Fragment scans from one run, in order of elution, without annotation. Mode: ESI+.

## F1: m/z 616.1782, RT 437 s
big peaks [> 30 %] at m/z 616.1759.
mid-size peaks [5–30 %] at m/z 498.1481, 557.1652, 497.1439, 558.1688, 499.1540, 614.1713, 483.1207, 496.1368.
small peaks [≤ 5 %] at m/z 555.1577, 468.1014, 559.1655, 485.1521, 482.1192, 186.9623, 393.9637, 331.9485, 131.0338, 250.9140, 539.1420, 495.1319, 484.1130, 500.1563, 359.2357, 411.9715, 495.1770, 569.2881, 168.0009, 205.0101, 343.0883, 558.0043, 247.9317, 276.9516, 352.7451, 376.8625, 386.6740.

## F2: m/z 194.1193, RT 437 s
big peaks [> 30 %] at m/z 194.1189, 107.9609, 135.0443.
mid-size peaks [5–30 %] at m/z 151.9495, 153.9575, 138.0667, 169.9518, 109.9586, 152.9490, 152.0295, 132.0057, 133.0918, 98.9865, 172.0568, 164.9873, 133.9662, 153.9339, 149.0166, 125.0404, 161.0835, 141.9712, 129.9290, 136.0463, 134.9638, 135.1776, 144.9591, 172.9905, 131.0137, 154.9488, 169.9270, 74.9752, 84.9384, 139.9250.
small peaks [≤ 5 %] at m/z 152.9765.

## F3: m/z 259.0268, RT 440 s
big peaks [> 30 %] at m/z 223.0499, 184.9896, 149.0127, 131.0019.
mid-size peaks [5–30 %] at m/z 199.1761, 202.9997, 208.2101, 237.0339, 208.9172, 176.9759, 182.9721, 132.0052, 158.9351, 221.0314, 160.9225, 219.9309, 171.0341, 251.1121, 167.0236, 229.0031, 164.9870, 217.0851, 166.9830, 233.0574, 235.0234, 123.0786, 224.0972, 237.1377, 168.9856, 222.9778, 235.8864, 173.0173, 172.8425, 212.9853.
small peaks [≤ 5 %] at m/z 257.2632.

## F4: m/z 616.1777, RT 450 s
big peaks [> 30 %] at m/z 616.1763, 497.1391, 614.1606, 572.1524, 498.1452, 557.1553, 393.9731, 573.1342.
mid-size peaks [5–30 %] at m/z 274.9330, 586.1674, 287.9544, 527.1476, 540.0060, 182.9702, 227.9294, 248.9137, 289.9340, 309.9514, 254.9252, 526.1535, 246.9177, 413.9728, 212.9159, 463.2153, 528.1682, 602.1628, 477.9891, 558.1554, 290.9310, 144.0052, 401.4070, 517.9458, 519.2087, 554.0435, 249.1839, 437.1964.

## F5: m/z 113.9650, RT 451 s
big peaks [> 30 %] at m/z 91.0016, 113.9654, 90.9479.
mid-size peaks [5–30 %] at m/z 100.0068, 81.9992, 92.9990, 109.0136, 101.0122, 92.0019, 98.9843, 108.9593, 105.9453.
small peaks [≤ 5 %] at m/z 82.9932.

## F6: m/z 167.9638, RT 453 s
big peaks [> 30 %] at m/z 84.9608, 143.9995.
mid-size peaks [5–30 %] at m/z 131.0068, 102.9724, 85.9644, 151.9797, 134.9976, 149.0163, 81.0735, 133.9789, 136.9470, 125.9890.

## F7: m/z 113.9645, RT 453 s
big peaks [> 30 %] at m/z 113.9643, 91.0020, 92.0016, 100.9444.
mid-size peaks [5–30 %] at m/z 82.9966, 90.9481, 103.0133, 101.0053, 99.0082, 86.0633, 100.0090, 108.9564, 92.9995, 98.0061.
small peaks [≤ 5 %] at m/z 97.0589, 99.0734.

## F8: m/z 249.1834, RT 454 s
big peaks [> 30 %] at m/z 249.1852.
mid-size peaks [5–30 %] at m/z 169.0498, 131.0017, 215.0305, 174.9965, 190.9604, 207.1314, 156.9777, 185.0128, 213.0263, 182.0967, 128.0791, 162.9448, 197.0150, 214.9628, 200.8520, 214.0757, 184.9387, 123.1215, 153.0054, 238.0291, 178.0541, 148.0875, 189.9622, 212.1463, 168.9758, 192.9122, 83.0229, 168.9434, 152.0210, 207.1100, 167.9949, 208.9661, 168.9078, 137.0550, 184.9698.

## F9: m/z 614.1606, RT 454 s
big peaks [> 30 %] at m/z 572.1429, 614.1618, 217.9419, 498.1497, 527.1543, 528.9935, 437.1930, 611.2962, 454.1584, 511.0450, 497.1474, 500.1620, 557.1629, 309.0395.
mid-size peaks [5–30 %] at m/z 236.9484, 241.1107, 496.0909, 459.2964, 573.1395, 510.1476, 513.1581, 514.1331, 193.0737, 448.2937, 506.9166, 511.1568, 544.2086, 570.1757, 168.9472, 532.4937, 568.6689, 612.1348, 441.0843, 612.0660, 466.7908, 573.3849.

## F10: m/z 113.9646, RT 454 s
big peaks [> 30 %] at m/z 90.9470, 91.0018, 113.9643, 81.9976, 108.9589, 92.0010, 100.0077.
mid-size peaks [5–30 %] at m/z 99.0087, 92.0210, 89.9315, 101.0057, 100.9436, 82.9921.

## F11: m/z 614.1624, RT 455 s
big peaks [> 30 %] at m/z 614.1626, 528.1566, 572.1534, 557.1718.
mid-size peaks [5–30 %] at m/z 216.9503, 517.1371, 498.1441, 554.0068, 486.1557, 438.1860, 465.5578, 380.0366, 459.9811, 525.1508, 193.1172, 246.9202, 247.0877, 496.0942, 192.9336, 177.9112, 206.9514, 179.0900, 468.9401, 199.0925, 560.5758, 417.0692, 468.0996, 325.1688, 458.8394, 537.0258, 284.8598, 610.3553, 157.0181, 334.1226, 347.1658, 497.1420.

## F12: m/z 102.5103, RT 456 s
big peaks [> 30 %] at m/z 88.0243, 79.0193, 97.0294.
small peaks [≤ 5 %] at m/z 99.0209.

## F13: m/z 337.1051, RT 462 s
big peaks [> 30 %] at m/z 337.1052.
mid-size peaks [5–30 %] at m/z 168.9817, 312.8716, 113.0634, 265.1407, 125.0298, 291.0044, 217.1044, 331.2296, 97.1018, 294.9314, 216.9441, 131.0069, 215.9592, 316.0045, 153.0197, 170.9312, 298.1054, 103.9563, 197.0148, 331.1732, 180.9989, 240.9088.
small peaks [≤ 5 %] at m/z 292.8810, 139.0068, 131.0352, 219.0589, 269.0029, 323.6569, 145.8956, 301.8531, 200.0625, 211.1019, 291.8665, 214.9243, 245.9352.

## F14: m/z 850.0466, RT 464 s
big peaks [> 30 %] at m/z 807.9983.
mid-size peaks [5–30 %] at m/z 809.0087, 675.9902, 212.9161, 693.9883, 245.9379, 359.9488, 837.9797, 488.5114, 131.1073, 165.9422, 402.0272, 161.0047, 248.9188, 240.8825, 606.9327, 187.9556, 317.9391, 85.0665, 89.9201, 684.7712, 309.2084, 388.9879, 405.4039, 690.5898, 811.0667, 548.9479, 810.0410, 453.9507, 618.7371, 119.0838, 219.9832, 281.0124, 527.1021, 680.8029, 143.1633.

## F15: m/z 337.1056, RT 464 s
big peaks [> 30 %] at m/z 337.1063.
mid-size peaks [5–30 %] at m/z 233.0266, 193.1577, 241.1243, 288.1940, 188.9549, 287.9386, 180.9358, 245.0628, 313.2147, 292.9236, 324.1357, 332.2158, 111.0061, 204.0426, 127.1194, 242.8133, 258.8755, 294.8920, 134.9954, 222.9736, 165.0820.
small peaks [≤ 5 %] at m/z 99.0464, 279.1722, 168.9797, 197.1203, 246.9317, 289.9473, 321.0197, 231.0589, 260.9122, 125.0131, 146.9387, 177.0007, 261.0222, 192.9274.

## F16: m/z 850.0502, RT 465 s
big peaks [> 30 %] at m/z 808.0004.
mid-size peaks [5–30 %] at m/z 850.0483, 809.0029, 236.9586, 149.9502, 245.9380, 678.9814, 258.9651, 709.0833, 519.0458, 282.2853, 792.0120, 830.9315, 702.6160, 515.8721, 592.5541, 677.0281, 123.0821, 154.9960, 247.9373, 317.9355, 463.8246, 498.4805, 561.7841, 666.0551, 370.8015, 127.0061, 159.0036, 173.0523, 303.9478, 335.3966, 847.9921, 675.9951, 166.9569, 687.3126, 177.1278.

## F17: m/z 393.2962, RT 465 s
big peaks [> 30 %] at m/z 393.2971.
mid-size peaks [5–30 %] at m/z 166.9794, 351.0515, 362.0016, 296.0884, 125.1359, 270.0562, 391.2696, 250.8132, 282.1814, 271.0901, 333.1982, 258.9907, 130.9992, 159.0209, 173.9731, 239.0630, 352.0421, 214.0016, 275.8753, 83.0209, 272.1350, 391.2058, 75.0432, 95.0877, 243.0445, 185.0153, 261.0320, 299.0240, 144.9963, 249.9748, 313.9807, 136.0015, 311.1265, 336.8896, 375.8556.

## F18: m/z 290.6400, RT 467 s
big peaks [> 30 %] at m/z 173.0953, 201.0915.
mid-size peaks [5–30 %] at m/z 184.0757, 241.1131, 216.9383, 162.9471, 176.9643, 128.0626, 131.0037, 174.1012, 189.0514, 223.1129, 282.1453, 104.1099, 275.2797, 239.1086, 240.1019, 80.9495, 264.8697, 254.9966, 160.9904, 283.1413, 119.0852, 190.9543, 243.0005, 268.1430, 157.8888, 164.0190, 242.1071, 99.9921, 145.1030, 200.8557, 206.9012, 225.9044, 209.0882, 225.1051.

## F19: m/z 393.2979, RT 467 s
big peaks [> 30 %] at m/z 393.2963.
mid-size peaks [5–30 %] at m/z 299.9471, 353.2867, 350.1402, 368.2840, 219.1425, 334.0257, 327.0373, 277.9386, 300.0391, 350.0462, 359.9693, 113.9946, 159.0098, 218.9909, 307.0197, 361.0426, 371.1367, 202.9503, 218.9053, 168.0394, 330.8763, 142.9997, 347.1836, 350.9629, 259.0160, 376.2120, 176.9542, 209.0344, 347.0023, 361.2879, 323.0290, 345.9146, 387.1473, 232.8368, 204.9329.

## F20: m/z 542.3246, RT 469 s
big peaks [> 30 %] at m/z 507.4966, 184.0717, 498.4945.
mid-size peaks [5–30 %] at m/z 104.1083, 385.8560, 418.9485, 111.1220, 258.1098, 305.2482, 98.9791, 125.0017, 457.1600, 183.0794, 398.0421, 171.0340, 395.4807, 507.9998, 169.0142, 304.9190, 421.9914, 237.9015, 334.8928, 393.0547, 130.9997, 238.8881, 335.9017, 337.2122, 467.2448, 177.0425, 482.2409, 167.0163, 99.0437, 289.9260, 406.9759, 123.0043, 397.8487.

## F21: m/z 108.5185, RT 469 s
big peaks [> 30 %] at m/z 87.0055.
mid-size peaks [5–30 %] at m/z 86.0076, 78.0004, 90.9048, 97.0076, 96.0116, 90.0235, 95.0159, 98.0133, 93.0210, 81.9832.

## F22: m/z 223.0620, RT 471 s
big peaks [> 30 %] at m/z 182.9555, 200.9740, 207.0240.
mid-size peaks [5–30 %] at m/z 169.9608, 140.9261, 136.0652, 139.9229, 177.9793, 180.9594, 115.0371, 141.9615, 188.1070, 204.9921, 192.1191, 177.9544, 209.0291, 111.9886, 112.9393, 188.9537, 139.9611, 165.0879, 218.8642, 140.9959, 146.9734, 163.1355, 211.9696, 142.9632, 220.0889, 131.9729, 141.9212, 143.9194, 144.9771, 156.9899, 167.0229.

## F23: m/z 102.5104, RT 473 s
big peaks [> 30 %] at m/z 88.0242, 97.0302, 79.0190.
small peaks [≤ 5 %] at m/z 81.9966, 91.0037, 99.0290, 84.1042.

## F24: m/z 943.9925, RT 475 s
big peaks [> 30 %] at m/z 943.9960.
mid-size peaks [5–30 %] at m/z 370.8813, 405.1354, 565.7063, 343.1305, 662.4538, 780.9379, 140.0686, 195.1348, 335.1625, 340.8887, 287.0311, 350.9081, 438.5119, 525.5791, 748.8561, 638.2458, 921.9999, 500.9879, 361.6768, 385.8142, 849.1151, 598.9993, 811.1783, 364.9988, 463.0501, 512.0957, 660.5898, 853.7479, 160.9259, 462.9397, 718.1074, 588.6912, 625.0493, 672.3448, 533.9703.

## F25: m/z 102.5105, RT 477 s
big peaks [> 30 %] at m/z 88.0249, 97.0299, 79.0194.
mid-size peaks [5–30 %] at m/z 91.9998, 101.0082.
small peaks [≤ 5 %] at m/z 83.9292.

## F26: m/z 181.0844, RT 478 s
big peaks [> 30 %] at m/z 181.0853, 159.9720, 141.9583.
mid-size peaks [5–30 %] at m/z 139.9228, 139.0542, 125.0305, 146.9745, 169.0986, 176.9982, 113.9668, 159.9509, 84.9634, 125.9666, 138.9960, 156.9433, 97.9688, 132.9508, 155.9779, 144.9857, 157.9805, 75.0458, 164.9777, 111.9474, 140.9625.
small peaks [≤ 5 %] at m/z 83.0837.

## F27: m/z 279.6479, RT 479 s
big peaks [> 30 %] at m/z 240.0986, 184.0751, 104.1084.
mid-size peaks [5–30 %] at m/z 180.9591, 86.0986, 124.9995, 149.1351, 95.0882, 271.1398, 245.2258, 240.0372, 160.0432, 270.1491, 241.1341, 256.9979, 152.0470, 167.0511, 176.0510, 273.8931, 97.9699, 135.9149, 168.9045, 162.9461, 254.9943, 118.0259, 198.9673, 112.9971, 118.9190, 158.0334, 169.0813, 239.9956, 116.9826, 228.1049, 237.1373.

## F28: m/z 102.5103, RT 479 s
big peaks [> 30 %] at m/z 88.0247, 97.0295.
mid-size peaks [5–30 %] at m/z 79.0197.
small peaks [≤ 5 %] at m/z 75.0134, 100.0089, 100.0334.

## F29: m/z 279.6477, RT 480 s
big peaks [> 30 %] at m/z 240.0986, 184.0755, 125.0021.
mid-size peaks [5–30 %] at m/z 181.0295, 162.9493, 199.0201, 209.1217, 175.0400, 185.0828, 121.1058, 118.9190, 112.9918, 136.9311, 176.9218, 151.1059, 167.0192, 177.0523, 86.0976, 160.9904, 198.9666, 125.0999, 255.0756, 93.0765, 127.9761, 166.1277, 221.1087, 180.9616.

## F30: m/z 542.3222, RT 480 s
big peaks [> 30 %] at m/z 184.0744, 542.3174, 483.2469.
mid-size peaks [5–30 %] at m/z 146.9822, 507.5000, 498.4961, 540.3296, 338.2753, 86.0985, 539.8013, 125.0018, 104.1075, 442.4878, 217.1316, 539.2865, 87.1024, 461.1982, 189.9852, 347.1818, 185.0746, 99.0779, 438.2195, 316.9270, 345.1805, 356.3757, 451.5202, 291.9478, 526.5046, 175.0355, 216.0344, 384.1595, 430.4216, 530.7410, 210.8966, 274.0616, 135.1197.

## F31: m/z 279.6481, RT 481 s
big peaks [> 30 %] at m/z 240.0982, 86.0975, 131.0012, 125.0005, 255.0496, 251.2110, 164.9928, 222.1255, 250.1069.
mid-size peaks [5–30 %] at m/z 184.0746, 216.8861, 97.0699, 223.1368, 248.1061, 109.1008, 159.9952, 118.9472, 172.9914, 190.9596, 263.1273, 164.9397, 219.2059, 233.9369, 125.0584, 253.9411, 152.9450, 229.0857, 193.1236, 118.9218, 162.9488, 123.1162, 199.0443, 261.1143, 211.8753, 232.8824.

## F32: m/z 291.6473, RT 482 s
big peaks [> 30 %] at m/z 184.0699, 240.1070, 104.1091, 209.0781, 239.1109, 141.0583, 198.9693, 112.9923, 185.1211, 130.9998, 175.9750, 161.1337, 199.1187, 181.0493, 231.1475, 214.0353, 244.9904, 97.0248, 203.1780, 212.9192, 263.0894, 287.1805, 191.0297, 229.1257, 172.9526, 178.9439, 195.0165.
mid-size peaks [5–30 %] at m/z 247.1738, 215.0655, 216.9767, 99.9843, 121.0237.

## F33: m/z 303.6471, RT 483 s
big peaks [> 30 %] at m/z 240.1016, 112.9933, 255.0837.
mid-size peaks [5–30 %] at m/z 153.0512, 208.8239, 86.0992, 180.9607, 184.9684, 233.9121, 83.0848, 223.9570, 150.0384, 91.0557, 120.0868, 198.9786, 138.9402, 236.9544, 241.1952, 151.0867, 267.9036, 279.0297, 154.0094, 184.0726, 225.0342, 256.9278, 126.0029, 186.9620, 187.1450, 189.0020, 182.9052, 256.8858, 117.0698, 212.8989, 261.0453, 281.0250, 282.0711.

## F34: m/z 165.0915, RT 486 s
big peaks [> 30 %] at m/z 165.0946, 137.0641, 84.9620.
mid-size peaks [5–30 %] at m/z 119.0848, 124.9931, 137.0991, 107.0477, 154.9513, 149.0127, 143.9956.
small peaks [≤ 5 %] at m/z 125.9877.

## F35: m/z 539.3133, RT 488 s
big peaks [> 30 %] at m/z 184.0739, 104.1084, 539.3136, 483.2489.
mid-size peaks [5–30 %] at m/z 86.0981, 125.0008, 146.9812, 337.2029, 162.9469.
small peaks [≤ 5 %] at m/z 509.7758, 484.2489, 337.2728, 526.3294, 105.1134, 473.1975, 502.3126, 166.0625, 87.1020, 180.9590, 81.0698, 258.1178, 417.1727, 520.3418, 119.0871, 198.9697, 319.1949, 498.4897, 443.2564, 510.0033, 155.1448, 270.9336.

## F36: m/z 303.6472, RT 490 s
big peaks [> 30 %] at m/z 184.0697, 226.0295, 217.1242, 125.0008, 218.0561, 287.1270, 221.0980, 104.1066, 118.9207, 172.9617, 233.0865, 94.0740, 296.0491.
mid-size peaks [5–30 %] at m/z 112.9914, 253.0450, 258.0245, 149.0142, 212.9469, 244.9999, 113.9940, 131.0053, 210.0285, 240.0950, 173.0225, 188.9309, 185.9786, 144.0867, 191.0631, 197.0106, 249.0837, 177.0080.

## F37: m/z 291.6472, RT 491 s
big peaks [> 30 %] at m/z 167.0433, 211.0822, 216.9852, 174.8778, 91.0579, 283.1295, 208.9563, 269.0807, 257.9331, 121.0641, 240.1003, 79.0552, 154.0197, 234.0923, 250.9991, 148.9867, 112.9923, 154.9365, 276.0489, 180.9577, 195.0075, 233.7415, 115.9604, 163.0483, 217.0350, 198.0874, 210.8364, 195.0782, 110.9748, 189.9239, 98.9746, 137.9691, 155.0019, 267.1039, 267.8392, 162.9494.

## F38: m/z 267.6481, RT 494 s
big peaks [> 30 %] at m/z 240.1026, 184.0730, 221.8485.
mid-size peaks [5–30 %] at m/z 212.1532, 242.8758, 125.0000, 196.9468, 168.0434, 180.9558, 221.1514, 198.1581, 227.0628, 139.0336, 203.1388, 87.1044, 184.8436, 143.0705, 193.0795, 99.0493, 87.0472, 150.9810, 121.0908, 131.0038, 154.9442, 203.0257, 153.8584, 181.8618, 225.0927, 137.1357, 149.0145, 239.0467.

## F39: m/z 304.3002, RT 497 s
big peaks [> 30 %] at m/z 304.3032.
mid-size peaks [5–30 %] at m/z 91.0549, 184.0729, 273.0104, 200.8062, 180.0182, 241.1043, 179.0015, 161.0096, 291.0901, 169.0310, 267.2681, 86.0985, 297.8862, 185.0832, 217.0132, 195.0132, 196.9071, 212.2341, 177.0174, 185.9638, 183.9759.
small peaks [≤ 5 %] at m/z 232.9514, 282.8333, 237.1211, 269.2906, 224.0733, 244.8887, 166.9839, 200.8602, 217.9452, 253.0420.

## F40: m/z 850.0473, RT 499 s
big peaks [> 30 %] at m/z 808.0024.
mid-size peaks [5–30 %] at m/z 245.9392, 850.0464, 299.9291, 675.9792, 809.0013, 454.3022, 543.9525, 151.0061, 487.4822, 188.0125, 319.9384, 536.0167, 104.1129, 212.9145, 431.9695, 185.9479, 562.9945, 403.9357, 175.9918, 353.2478, 229.9966, 583.9943, 288.9416, 383.9049, 416.4016, 490.4344, 705.7769, 298.0288, 173.9900, 348.9735, 333.0510, 436.8229, 539.2812, 636.0013, 742.9123.

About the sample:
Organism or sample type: Mus musculus
Mass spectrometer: maXis 4G
Study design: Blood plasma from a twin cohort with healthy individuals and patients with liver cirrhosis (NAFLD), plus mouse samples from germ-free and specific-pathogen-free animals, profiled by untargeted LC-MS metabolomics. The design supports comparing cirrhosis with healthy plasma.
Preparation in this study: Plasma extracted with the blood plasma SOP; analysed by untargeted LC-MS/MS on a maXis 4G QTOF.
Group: specific-pathogen-free mouse
Data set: Nobel twin study blood plasma
